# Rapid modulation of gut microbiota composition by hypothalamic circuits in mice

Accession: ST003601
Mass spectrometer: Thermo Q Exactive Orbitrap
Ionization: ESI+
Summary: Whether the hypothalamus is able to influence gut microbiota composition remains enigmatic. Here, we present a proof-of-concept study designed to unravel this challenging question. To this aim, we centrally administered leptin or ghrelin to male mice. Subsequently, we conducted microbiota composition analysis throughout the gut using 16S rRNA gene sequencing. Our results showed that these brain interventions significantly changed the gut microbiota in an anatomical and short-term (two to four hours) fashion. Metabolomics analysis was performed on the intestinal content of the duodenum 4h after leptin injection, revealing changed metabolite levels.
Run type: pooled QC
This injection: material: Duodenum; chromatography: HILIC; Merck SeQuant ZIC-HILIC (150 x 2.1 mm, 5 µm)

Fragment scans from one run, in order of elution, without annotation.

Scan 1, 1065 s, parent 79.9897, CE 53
# 质荷比, 相对强度
53.0218, 100
53.2267, 56
54.4418, 59
62.6325, 58

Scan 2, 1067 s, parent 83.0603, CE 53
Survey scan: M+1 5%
# 质荷比, 相对强度
82.9135, 13
83.0604, 100

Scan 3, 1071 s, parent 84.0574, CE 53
# 质荷比, 相对强度
56.0017, 34
56.0499, 100
84.0558, 70

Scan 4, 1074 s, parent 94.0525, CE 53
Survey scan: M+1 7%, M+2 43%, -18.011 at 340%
# 质荷比, 相对强度
52.0185, 100
62.7277, 67
79.8216, 64

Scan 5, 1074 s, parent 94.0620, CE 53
# 质荷比, 相对强度
52.0187, 100
60.0196, 53
90.8857, 70
94.0649, 67

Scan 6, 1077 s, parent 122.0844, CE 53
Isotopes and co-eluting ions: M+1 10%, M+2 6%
# 质荷比, 相对强度
75.0757, 100
105.0698, 5
122.0847, 17

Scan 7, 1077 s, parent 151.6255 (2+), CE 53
# 质荷比, 相对强度
56.0499, 4
58.0655, 100
59.0733, 49
60.0811, 7
74.0601, 7
84.0809, 9
114.1277, 8
128.6228, 5
151.6257, 47

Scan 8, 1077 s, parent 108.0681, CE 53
# 质荷比, 相对强度
50.9664, 78
64.0935, 100
80.0996, 99

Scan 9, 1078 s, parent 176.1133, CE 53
# 质荷比, 相对强度
53.9380, 7
111.0812, 31
121.1502, 9
129.0097, 9
129.1046, 100
155.9086, 9

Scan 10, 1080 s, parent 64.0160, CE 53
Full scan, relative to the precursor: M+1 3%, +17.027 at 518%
# 质荷比, 相对强度
53.4438, 36
64.0182, 100

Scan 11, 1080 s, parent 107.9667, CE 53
# 质荷比, 相对强度
51.9833, 59
92.0028, 100
104.0400, 76

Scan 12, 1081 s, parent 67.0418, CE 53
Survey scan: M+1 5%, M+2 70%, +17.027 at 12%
# 质荷比, 相对强度
55.8972, 100
